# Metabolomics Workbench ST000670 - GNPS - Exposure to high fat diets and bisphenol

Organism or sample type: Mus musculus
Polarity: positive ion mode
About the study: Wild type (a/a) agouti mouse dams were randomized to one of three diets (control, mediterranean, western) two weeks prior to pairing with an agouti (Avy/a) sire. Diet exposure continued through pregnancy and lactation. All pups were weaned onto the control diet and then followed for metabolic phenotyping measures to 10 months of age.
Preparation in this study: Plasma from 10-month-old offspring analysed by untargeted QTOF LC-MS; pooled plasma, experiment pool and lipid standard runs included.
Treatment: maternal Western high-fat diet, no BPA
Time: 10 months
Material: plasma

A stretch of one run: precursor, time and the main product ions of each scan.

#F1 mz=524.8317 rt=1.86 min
104.107, 180 / 124.999, 97 / 184.073, 1000 / 185.076, 477 / 186.077, 359 / 229.002, 75 / 435.169, 219 / 480.307, 151 / 506.351, 442 / 507.352, 88

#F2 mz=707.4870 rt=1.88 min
503.305, 181 / 685.504, 27 / 702.535, 949 / 707.489, 1000

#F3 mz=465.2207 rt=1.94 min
165.032, 204 / 183.041, 252 / 197.071, 176 / 220.124, 352 / 229.002, 490 / 235.147, 899 / 237.164, 225 / 331.146, 620 / 435.169, 1000 / 465.221, 283

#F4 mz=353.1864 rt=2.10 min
55.057, 31 / 81.070, 25 / 83.051, 102 / 147.081, 26 / 147.114, 29 / 159.020, 51 / 211.050, 19 / 318.289, 35 / 336.299, 279 / 353.187, 1000

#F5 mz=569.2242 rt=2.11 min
443.333, 138 / 503.249, 20 / 503.334, 372 / 503.401, 12 / 509.189, 20 / 510.359, 14 / 511.199, 12 / 511.361, 62 / 567.404, 12 / 569.229, 1000

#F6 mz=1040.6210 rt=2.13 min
492.345, 28 / 510.355, 1000 / 553.254, 21 / 589.327, 234 / 1040.622, 188

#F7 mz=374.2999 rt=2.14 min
147.121, 43 / 165.160, 39 / 247.242, 63 / 317.278, 45 / 317.293, 36 / 334.229, 37 / 335.295, 693 / 352.320, 822 / 352.354, 38 / 374.302, 1000

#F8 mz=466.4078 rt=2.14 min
133.085, 107 / 151.097, 29 / 177.112, 77 / 195.124, 40 / 239.149, 1000 / 421.352, 513 / 438.379, 870 / 466.409, 258

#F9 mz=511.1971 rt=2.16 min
147.020, 41 / 184.073, 209 / 185.076, 49 / 321.029, 241 / 377.092, 412 / 433.155, 160 / 455.136, 313 / 489.217, 209 / 493.348, 105 / 511.199, 1000

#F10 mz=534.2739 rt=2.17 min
184.072, 50 / 244.996, 46 / 321.028, 58 / 377.092, 161 / 433.154, 1000 / 455.135, 130 / 489.218, 64 / 511.198, 307 / 511.359, 327 / 534.274, 582

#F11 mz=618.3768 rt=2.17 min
88.113, 237 / 244.997, 19 / 321.031, 20 / 377.092, 56 / 433.153, 286 / 511.356, 19 / 531.273, 28 / 534.275, 139 / 534.335, 25 / 618.378, 1000

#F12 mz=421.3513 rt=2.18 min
133.086, 47 / 151.095, 30 / 177.110, 31 / 195.122, 1000 / 239.153, 27 / 377.086, 38 / 377.267, 76 / 377.325, 542 / 394.354, 396

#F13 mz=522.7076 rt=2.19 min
104.108, 197 / 124.998, 67 / 184.073, 1000 / 321.030, 92 / 339.289, 38 / 377.092, 161 / 377.326, 53 / 394.359, 61 / 433.154, 486 / 504.345, 272

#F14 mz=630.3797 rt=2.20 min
100.112, 22 / 119.085, 29 / 419.185, 27 / 531.279, 92 / 553.258, 1000 / 591.336, 225 / 591.474, 27 / 630.381, 265

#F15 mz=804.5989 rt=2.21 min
133.086, 29 / 177.112, 27 / 503.307, 208 / 547.358, 20 / 553.256, 63 / 591.358, 37 / 630.378, 37 / 699.526, 21 / 716.552, 1000 / 804.599, 362

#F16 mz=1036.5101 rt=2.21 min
503.305, 180 / 531.273, 823 / 546.355, 102 / 547.355, 162 / 548.298, 446 / 553.255, 79 / 591.359, 94 / 716.552, 1000 / 804.600, 744 / 1036.506, 350

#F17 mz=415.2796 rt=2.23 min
295.195, 25 / 313.204, 202 / 331.214, 267 / 355.214, 32 / 373.223, 50 / 373.259, 29 / 399.307, 1000 / 415.280, 315

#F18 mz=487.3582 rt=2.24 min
217.097, 45 / 235.109, 74 / 281.068, 68 / 313.203, 255 / 331.214, 448 / 355.250, 66 / 373.223, 45 / 399.309, 233 / 415.282, 430 / 487.358, 1000

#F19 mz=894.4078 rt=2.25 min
184.072, 161 / 487.284, 25 / 487.359, 88 / 518.358, 92 / 521.135, 38 / 536.368, 1000 / 546.349, 29 / 562.330, 56 / 594.164, 57 / 656.167, 736

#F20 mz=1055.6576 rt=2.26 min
184.073, 116 / 524.370, 1000 / 525.373, 389 / 546.353, 27 / 1055.650, 306

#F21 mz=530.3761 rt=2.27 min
274.273, 35 / 313.204, 57 / 331.214, 62 / 333.297, 17 / 341.305, 127 / 347.315, 51 / 355.282, 413 / 373.262, 16 / 471.305, 285 / 530.379, 1000

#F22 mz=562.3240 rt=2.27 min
146.982, 102 / 162.956, 29 / 285.277, 16 / 341.306, 385 / 363.286, 15 / 487.280, 593 / 503.254, 186 / 546.352, 727 / 562.328, 1000

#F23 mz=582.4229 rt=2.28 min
184.073, 445 / 341.304, 78 / 487.279, 158 / 503.254, 266 / 506.365, 34 / 524.371, 1000 / 546.350, 241 / 562.326, 894 / 582.424, 97

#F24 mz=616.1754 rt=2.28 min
184.073, 434 / 487.280, 85 / 503.252, 86 / 506.361, 32 / 524.371, 1000 / 546.350, 110 / 557.167, 39 / 562.326, 426 / 582.418, 74 / 616.176, 521

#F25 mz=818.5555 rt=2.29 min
459.282, 73 / 506.289, 32 / 562.326, 33 / 617.179, 171 / 628.501, 66 / 655.496, 34 / 672.443, 24 / 672.526, 491 / 677.481, 1000 / 818.558, 831

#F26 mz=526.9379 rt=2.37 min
86.097, 44 / 104.107, 187 / 105.111, 66 / 125.000, 87 / 184.073, 1000 / 185.076, 466 / 186.077, 417 / 343.312, 45 / 508.366, 398 / 509.369, 198

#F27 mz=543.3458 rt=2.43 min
104.107, 117 / 327.202, 85 / 341.305, 49 / 477.229, 47 / 506.292, 42 / 506.361, 185 / 507.363, 22 / 513.810, 53 / 540.447, 212 / 543.346, 1000

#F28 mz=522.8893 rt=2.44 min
184.073, 142 / 447.288, 55 / 506.361, 1000

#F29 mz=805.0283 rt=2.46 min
104.107, 74 / 503.252, 86 / 506.361, 54 / 524.371, 26 / 527.377, 14 / 543.345, 75 / 543.848, 27 / 562.325, 447 / 562.375, 62 / 805.028, 1000

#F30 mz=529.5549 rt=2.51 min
133.086, 31 / 177.113, 53 / 184.073, 74 / 283.175, 492 / 470.305, 122 / 478.332, 31 / 479.393, 215 / 496.339, 207 / 496.419, 1000

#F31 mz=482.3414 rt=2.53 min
62.062, 21 / 310.312, 76 / 341.306, 1000 / 421.273, 76 / 457.351, 312 / 464.315, 312

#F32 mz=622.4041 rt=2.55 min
146.982, 29 / 184.073, 119 / 341.306, 111 / 443.254, 22 / 487.280, 1000 / 506.292, 39 / 546.353, 742 / 562.319, 37 / 622.406, 335

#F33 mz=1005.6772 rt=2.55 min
184.073, 28 / 487.281, 27 / 506.362, 25 / 524.371, 1000 / 546.353, 29 / 622.340, 109 / 622.409, 70 / 1005.691, 331

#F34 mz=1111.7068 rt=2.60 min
337.023, 159 / 393.086, 142 / 469.118, 104 / 487.279, 22 / 525.181, 474 / 546.353, 522 / 581.243, 1000 / 637.305, 455 / 1111.707, 128

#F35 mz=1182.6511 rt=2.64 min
487.280, 54 / 546.353, 1000 / 659.285, 401 / 1182.649, 511

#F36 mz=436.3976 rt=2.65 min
88.118, 45 / 149.024, 896 / 167.028, 46 / 191.073, 50 / 195.122, 304 / 353.174, 67 / 391.287, 107 / 391.341, 391 / 436.403, 1000

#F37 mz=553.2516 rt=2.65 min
149.023, 19 / 185.075, 10 / 195.121, 96 / 391.292, 8 / 391.342, 58 / 391.365, 30 / 419.179, 43 / 436.361, 59 / 436.400, 314 / 553.255, 1000

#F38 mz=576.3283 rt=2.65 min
119.085, 781 / 133.064, 175 / 263.130, 123 / 307.118, 66 / 397.200, 161 / 411.176, 126 / 531.273, 1000 / 553.259, 929 / 553.400, 112 / 576.332, 594

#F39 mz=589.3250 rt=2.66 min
59.063, 95 / 263.129, 106 / 397.205, 127 / 411.185, 58 / 531.272, 1000 / 553.253, 472 / 553.400, 59 / 576.326, 440 / 576.406, 77 / 589.321, 247

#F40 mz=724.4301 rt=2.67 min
88.076, 29 / 88.113, 705 / 581.242, 72 / 637.302, 117 / 638.306, 24 / 682.362, 83 / 695.355, 1000

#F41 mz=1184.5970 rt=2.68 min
119.086, 29 / 397.200, 48 / 411.179, 25 / 531.274, 1000 / 548.299, 99 / 581.239, 24 / 637.303, 100 / 654.330, 23 / 738.420, 103 / 1184.597, 420

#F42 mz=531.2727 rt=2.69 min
119.086, 740 / 133.064, 120 / 195.122, 152 / 263.127, 93 / 307.118, 46 / 391.340, 120 / 397.200, 94 / 408.368, 64 / 411.179, 66 / 531.272, 1000

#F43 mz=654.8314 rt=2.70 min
337.025, 74 / 393.088, 76 / 469.119, 42 / 525.181, 218 / 526.185, 87 / 531.274, 23 / 581.242, 742 / 582.247, 359 / 637.304, 926 / 638.308, 1000

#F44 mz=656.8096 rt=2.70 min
337.024, 137 / 525.179, 292 / 526.184, 196 / 581.242, 607 / 582.246, 551 / 583.248, 343 / 637.304, 461 / 638.309, 312 / 639.311, 1000 / 640.314, 282

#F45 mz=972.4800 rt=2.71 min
581.243, 141 / 582.246, 26 / 637.304, 1000 / 638.310, 220 / 654.332, 262 / 655.334, 52 / 972.483, 109

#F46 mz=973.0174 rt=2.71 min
581.243, 139 / 582.246, 58 / 637.305, 1000 / 638.310, 478 / 639.312, 60 / 654.332, 215 / 655.335, 119

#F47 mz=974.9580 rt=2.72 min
581.242, 206 / 582.245, 73 / 637.305, 1000 / 638.308, 379 / 639.310, 78 / 654.331, 127 / 659.287, 453 / 660.290, 89 / 972.985, 143 / 974.961, 66

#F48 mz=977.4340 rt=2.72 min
581.240, 56 / 637.305, 245 / 638.307, 95 / 659.286, 1000 / 660.288, 187 / 972.988, 208 / 973.487, 71 / 974.960, 153 / 975.461, 137 / 977.436, 84

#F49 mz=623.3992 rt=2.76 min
184.073, 188 / 520.376, 73 / 538.386, 1000

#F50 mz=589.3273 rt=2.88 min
59.062, 392 / 263.127, 78 / 307.118, 26 / 397.200, 90 / 411.180, 39 / 531.274, 774 / 553.252, 29 / 576.333, 306 / 576.397, 32 / 589.327, 1000

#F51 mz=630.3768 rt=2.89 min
100.113, 52 / 119.085, 50 / 397.198, 26 / 411.176, 25 / 531.272, 344 / 553.256, 26 / 576.331, 81 / 589.326, 1000 / 589.449, 30 / 630.381, 281

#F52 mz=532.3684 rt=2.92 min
119.085, 905 / 120.089, 354 / 133.064, 195 / 263.127, 109 / 264.130, 106 / 398.205, 165 / 412.182, 107 / 473.299, 159 / 510.391, 1000 / 532.372, 331

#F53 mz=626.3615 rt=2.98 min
88.113, 152 / 159.081, 28 / 175.015, 22 / 184.074, 82 / 483.192, 21 / 521.376, 52 / 538.382, 31 / 539.254, 239 / 539.390, 887 / 626.360, 1000

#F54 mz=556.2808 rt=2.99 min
159.080, 223 / 175.016, 50 / 231.078, 45 / 253.123, 31 / 357.069, 35 / 371.227, 43 / 372.102, 28 / 373.099, 83 / 483.192, 100 / 539.256, 1000

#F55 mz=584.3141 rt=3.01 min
159.080, 221 / 175.014, 49 / 231.078, 61 / 253.122, 31 / 373.103, 32 / 483.197, 134 / 539.254, 1000 / 556.266, 104 / 556.442, 77 / 584.312, 524

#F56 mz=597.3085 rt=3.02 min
59.062, 125 / 455.136, 114 / 537.281, 118 / 539.255, 368 / 539.390, 41 / 562.485, 85 / 584.205, 36 / 584.313, 303 / 584.452, 70 / 597.305, 1000

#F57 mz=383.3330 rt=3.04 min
151.154, 41 / 159.115, 24 / 247.247, 76 / 265.253, 101 / 284.292, 79 / 339.287, 101 / 357.298, 108 / 366.253, 37 / 379.280, 925 / 383.330, 1000

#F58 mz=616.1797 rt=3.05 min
86.097, 76 / 283.179, 75 / 383.320, 148 / 413.263, 254 / 425.299, 85 / 468.321, 200 / 468.344, 168 / 468.386, 141 / 557.158, 113 / 616.174, 1000

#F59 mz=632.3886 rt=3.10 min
102.129, 21 / 165.091, 245 / 431.389, 1000 / 553.255, 51 / 569.225, 61 / 589.403, 24 / 607.420, 130 / 624.397, 21 / 624.446, 570

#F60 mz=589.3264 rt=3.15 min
59.063, 285 / 263.130, 22 / 397.199, 34 / 411.183, 29 / 531.274, 419 / 576.333, 147 / 576.391, 17 / 576.415, 22 / 576.472, 26 / 589.328, 1000

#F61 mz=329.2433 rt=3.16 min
228.091, 25 / 233.035, 25 / 302.299, 38 / 327.076, 149 / 327.177, 30 / 327.258, 30 / 327.290, 298 / 327.318, 25 / 329.244, 1000

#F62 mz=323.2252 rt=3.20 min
56.965, 132 / 60.063, 92 / 207.091, 129 / 323.223, 1000

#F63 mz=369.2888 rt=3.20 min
225.105, 7 / 323.188, 13 / 323.223, 40 / 341.239, 251 / 341.264, 9 / 355.260, 18 / 359.246, 247 / 369.288, 1000

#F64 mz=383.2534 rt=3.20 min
157.101, 27 / 247.125, 29 / 323.221, 70 / 323.249, 34 / 341.235, 642 / 359.246, 474 / 369.288, 1000 / 377.263, 21 / 383.253, 686

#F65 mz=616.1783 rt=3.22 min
203.142, 40 / 219.174, 1000 / 580.372, 43 / 597.398, 353 / 616.176, 160

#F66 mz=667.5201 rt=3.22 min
219.173, 415 / 327.219, 126 / 341.237, 152 / 359.249, 112 / 557.163, 112 / 597.397, 346 / 607.495, 206 / 616.176, 633 / 616.345, 229 / 667.518, 1000

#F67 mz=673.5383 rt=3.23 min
327.222, 103 / 329.242, 1000 / 341.238, 110 / 345.230, 157 / 367.282, 147 / 597.400, 163 / 607.493, 137 / 616.174, 214 / 667.519, 850 / 673.533, 505

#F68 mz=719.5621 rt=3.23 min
329.242, 206 / 367.283, 39 / 607.490, 29 / 616.173, 21 / 616.352, 21 / 667.516, 112 / 673.536, 101 / 673.571, 15 / 717.256, 19 / 719.560, 1000

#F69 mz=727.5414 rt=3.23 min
327.219, 45 / 329.244, 50 / 341.235, 43 / 383.252, 37 / 443.267, 124 / 607.494, 70 / 667.518, 724 / 673.534, 45 / 719.560, 1000 / 727.539, 56

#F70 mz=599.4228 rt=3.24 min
219.173, 735 / 220.178, 727 / 221.181, 277 / 279.233, 110 / 368.285, 1000 / 531.272, 70 / 531.443, 138 / 548.361, 83 / 548.467, 114 / 582.383, 105

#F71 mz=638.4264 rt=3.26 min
59.063, 77 / 593.365, 20 / 602.357, 247 / 618.182, 67 / 618.331, 1000 / 638.427, 257

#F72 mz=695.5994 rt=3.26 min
350.306, 41 / 351.308, 1000 / 369.321, 28 / 618.332, 224 / 638.307, 29 / 638.426, 161 / 695.600, 198

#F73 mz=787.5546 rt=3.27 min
345.234, 72 / 350.304, 63 / 351.309, 1000 / 443.268, 385 / 638.428, 72 / 667.524, 78 / 695.362, 102 / 695.602, 299 / 727.541, 150 / 787.559, 487

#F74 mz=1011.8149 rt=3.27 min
327.223, 87 / 345.231, 79 / 351.310, 127 / 443.270, 248 / 667.518, 992 / 727.543, 224 / 787.562, 237 / 787.613, 75 / 951.787, 44 / 1011.811, 1000

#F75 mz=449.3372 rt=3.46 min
59.062, 1000 / 149.024, 171 / 150.025, 152 / 151.026, 90 / 169.044, 63 / 213.097, 24 / 281.165, 27 / 385.344, 48 / 393.291, 298 / 449.335, 347

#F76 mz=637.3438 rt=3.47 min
353.184, 142 / 478.380, 154 / 531.277, 207 / 557.159, 335 / 576.329, 147 / 576.422, 59 / 581.244, 59 / 581.278, 143 / 616.172, 1000 / 616.442, 114

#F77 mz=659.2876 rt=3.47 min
353.186, 152 / 517.318, 83 / 525.186, 111 / 557.160, 221 / 576.325, 81 / 581.279, 242 / 616.178, 428 / 637.308, 793 / 637.337, 840 / 659.287, 1000

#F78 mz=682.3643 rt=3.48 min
353.189, 20 / 411.179, 16 / 531.276, 12 / 581.279, 42 / 616.176, 50 / 637.343, 343 / 659.301, 328 / 659.392, 19 / 677.306, 34 / 682.362, 1000

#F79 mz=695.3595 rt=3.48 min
59.062, 108 / 353.186, 35 / 580.536, 68 / 581.280, 72 / 637.339, 405 / 659.281, 103 / 659.324, 40 / 665.341, 34 / 682.362, 893 / 695.359, 1000

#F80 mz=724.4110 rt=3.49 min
88.112, 95 / 353.182, 22 / 580.541, 40 / 581.279, 37 / 637.299, 22 / 637.338, 83 / 659.289, 22 / 682.370, 251 / 682.419, 28 / 695.360, 1000

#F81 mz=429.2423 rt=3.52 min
88.114, 20 / 301.138, 69 / 403.339, 29 / 403.367, 29 / 413.265, 1000 / 416.410, 22 / 425.272, 22 / 425.323, 711 / 429.239, 210

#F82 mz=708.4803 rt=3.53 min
184.072, 457 / 251.199, 112 / 279.234, 89 / 413.265, 103 / 425.326, 218 / 531.270, 360 / 531.441, 282 / 548.477, 119 / 578.417, 1000 / 708.478, 603

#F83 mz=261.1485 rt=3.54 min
98.977, 187 / 116.985, 316 / 141.006, 186 / 149.023, 1000 / 176.024, 346 / 195.014, 598 / 195.052, 146 / 196.022, 292 / 201.063, 133 / 237.106, 145

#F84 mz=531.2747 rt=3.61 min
119.085, 271 / 133.065, 69 / 184.073, 136 / 235.146, 27 / 263.129, 28 / 397.199, 47 / 411.177, 33 / 506.363, 74 / 524.372, 1000 / 531.273, 549

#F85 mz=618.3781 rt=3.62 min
88.113, 215 / 397.202, 132 / 506.368, 86 / 524.370, 170 / 531.271, 835 / 531.310, 81 / 531.369, 86 / 531.445, 81 / 559.171, 125 / 618.378, 1000

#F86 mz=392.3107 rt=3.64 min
57.072, 22 / 71.086, 33 / 121.029, 22 / 149.023, 1000 / 150.026, 504 / 167.034, 148 / 168.037, 67 / 279.159, 24 / 280.163, 53 / 383.332, 143

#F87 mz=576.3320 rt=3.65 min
119.085, 252 / 149.023, 1000 / 150.026, 580 / 167.035, 143 / 279.157, 120 / 279.229, 108 / 280.164, 198 / 392.286, 479 / 531.279, 512 / 576.330, 383

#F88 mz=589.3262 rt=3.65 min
59.063, 241 / 279.232, 95 / 392.284, 177 / 397.202, 174 / 531.272, 938 / 559.461, 214 / 559.477, 178 / 576.329, 447 / 576.497, 273 / 589.324, 1000

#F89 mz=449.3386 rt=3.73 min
59.062, 299 / 301.139, 80 / 413.265, 1000 / 449.339, 201

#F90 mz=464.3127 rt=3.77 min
74.097, 182 / 181.025, 177 / 345.162, 135 / 359.251, 170 / 401.221, 283 / 423.317, 233 / 447.284, 1000 / 457.251, 206 / 457.286, 558 / 464.317, 134

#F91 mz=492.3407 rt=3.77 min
102.128, 1000 / 363.172, 270 / 419.242, 155 / 423.323, 300 / 447.286, 412 / 457.285, 171 / 464.312, 199 / 464.381, 88 / 475.295, 192 / 492.344, 316

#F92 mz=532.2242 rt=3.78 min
147.018, 154 / 363.168, 229 / 417.159, 824 / 419.231, 192 / 423.313, 190 / 475.297, 325 / 492.318, 144 / 492.347, 221 / 492.403, 557 / 532.221, 1000

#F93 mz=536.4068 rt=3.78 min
125.003, 62 / 361.102, 38 / 363.160, 48 / 417.160, 213 / 492.321, 54 / 492.402, 56 / 532.221, 360 / 532.339, 63 / 532.364, 54 / 536.408, 1000

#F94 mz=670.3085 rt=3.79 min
417.158, 87 / 532.216, 87 / 536.405, 724 / 541.157, 213 / 597.220, 214 / 597.242, 99 / 653.283, 1000 / 653.339, 38 / 653.361, 60 / 670.308, 394

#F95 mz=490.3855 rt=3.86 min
100.113, 172 / 161.134, 27 / 198.186, 27 / 240.240, 24 / 263.239, 39 / 301.288, 176 / 319.299, 627 / 336.325, 1000 / 354.141, 32 / 490.390, 257

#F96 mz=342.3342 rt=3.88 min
71.089, 34 / 84.081, 37 / 277.005, 135 / 310.301, 179 / 310.317, 227 / 314.352, 216 / 319.305, 833 / 324.320, 73 / 325.311, 110 / 342.338, 1000

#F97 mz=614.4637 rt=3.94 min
133.064, 65 / 177.090, 563 / 177.112, 45 / 413.266, 118 / 415.239, 88 / 496.345, 90 / 496.370, 85 / 574.441, 46 / 592.438, 396 / 614.464, 1000

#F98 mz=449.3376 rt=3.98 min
59.062, 665 / 121.029, 22 / 149.023, 1000 / 167.033, 67 / 209.078, 24 / 279.159, 65 / 391.284, 226 / 449.339, 440

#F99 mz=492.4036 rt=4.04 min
102.128, 1000 / 183.041, 86 / 229.003, 111 / 363.171, 167 / 419.236, 153 / 435.171, 267 / 475.303, 232 / 477.216, 133 / 477.399, 72 / 492.403, 454

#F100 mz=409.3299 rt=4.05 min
71.087, 47 / 121.030, 37 / 149.023, 1000 / 150.027, 457 / 167.034, 153 / 168.038, 95 / 279.161, 78 / 280.164, 89 / 392.289, 271 / 409.328, 283

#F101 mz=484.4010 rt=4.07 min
165.097, 76 / 403.351, 69 / 409.346, 55 / 430.387, 129 / 444.383, 104 / 462.275, 49 / 462.330, 224 / 462.390, 314 / 467.320, 49 / 484.401, 1000

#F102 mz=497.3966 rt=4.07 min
59.061, 202 / 59.068, 130 / 184.075, 122 / 430.390, 98 / 462.385, 142 / 467.439, 142 / 484.146, 122 / 484.359, 188 / 484.396, 1000 / 497.396, 394

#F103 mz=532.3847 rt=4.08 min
184.077, 90 / 325.303, 86 / 370.346, 76 / 371.235, 178 / 497.395, 106 / 508.364, 119 / 515.410, 90 / 526.372, 594 / 526.441, 1000 / 532.379, 356

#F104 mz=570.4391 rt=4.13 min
133.064, 59 / 177.090, 657 / 269.248, 23 / 289.296, 27 / 307.301, 17 / 325.309, 109 / 342.095, 17 / 342.336, 40 / 371.207, 127 / 570.435, 1000

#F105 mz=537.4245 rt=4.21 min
59.063, 218 / 350.212, 27 / 350.341, 340 / 391.249, 35 / 417.303, 22 / 451.303, 26 / 477.258, 19 / 504.106, 24 / 520.218, 16 / 537.425, 1000

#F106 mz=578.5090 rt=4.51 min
312.326, 1000 / 353.257, 78 / 354.248, 115 / 360.321, 97 / 518.314, 140 / 525.462, 86 / 543.477, 289 / 560.454, 75 / 561.485, 908 / 578.509, 383

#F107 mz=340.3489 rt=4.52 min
135.115, 23 / 136.119, 26 / 149.132, 33 / 296.328, 52 / 303.304, 168 / 305.311, 30 / 321.314, 229 / 323.323, 98 / 338.342, 1000 / 340.348, 620

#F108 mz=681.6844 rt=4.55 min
303.304, 77 / 321.315, 127 / 338.342, 428 / 343.347, 21 / 344.350, 1000 / 675.679, 42 / 681.684, 256

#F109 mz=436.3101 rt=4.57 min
149.023, 707 / 167.034, 146 / 279.158, 95 / 361.327, 368 / 391.285, 472 / 392.285, 66 / 394.300, 563 / 411.384, 112 / 412.313, 67 / 436.309, 1000

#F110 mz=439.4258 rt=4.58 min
102.092, 142 / 102.128, 225 / 149.024, 259 / 391.287, 581 / 392.285, 161 / 394.299, 723 / 412.305, 123 / 436.312, 1000 / 436.345, 650 / 439.429, 133

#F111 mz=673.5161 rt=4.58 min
184.073, 1000 / 335.122, 56 / 338.341, 84 / 391.288, 97 / 394.300, 128 / 436.312, 186 / 436.343, 68 / 436.403, 36 / 439.283, 44 / 454.346, 54

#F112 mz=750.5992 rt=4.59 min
184.073, 52 / 413.267, 1000 / 673.531, 161 / 750.603, 150

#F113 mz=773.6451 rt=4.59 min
184.072, 31 / 394.299, 57 / 413.267, 1000 / 435.399, 28 / 436.310, 487 / 436.409, 35 / 496.379, 25 / 673.528, 60 / 750.598, 173 / 773.644, 394

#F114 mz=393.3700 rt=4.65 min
122.033, 96 / 149.023, 966 / 150.026, 1000 / 151.027, 472 / 167.032, 75 / 169.040, 136 / 280.164, 244 / 281.167, 88 / 292.984, 139 / 341.305, 108

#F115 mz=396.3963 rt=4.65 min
59.062, 1000 / 149.023, 348 / 150.027, 287 / 151.027, 240 / 280.157, 66 / 281.167, 57 / 338.341, 72 / 393.293, 95 / 393.371, 54 / 396.391, 126

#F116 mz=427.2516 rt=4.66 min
215.147, 34 / 229.001, 94 / 241.081, 39 / 279.117, 85 / 305.037, 30 / 335.175, 58 / 361.097, 85 / 417.161, 1000 / 419.164, 308 / 427.250, 184

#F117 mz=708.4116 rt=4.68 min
88.113, 151 / 223.052, 17 / 271.206, 9 / 279.114, 18 / 335.177, 12 / 453.122, 42 / 509.185, 105 / 565.247, 44 / 621.310, 151 / 708.416, 1000

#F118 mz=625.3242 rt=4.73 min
226.060, 38 / 455.121, 54 / 457.130, 164 / 512.193, 130 / 513.194, 390 / 565.263, 30 / 568.255, 122 / 569.250, 30 / 608.482, 220 / 625.322, 1000
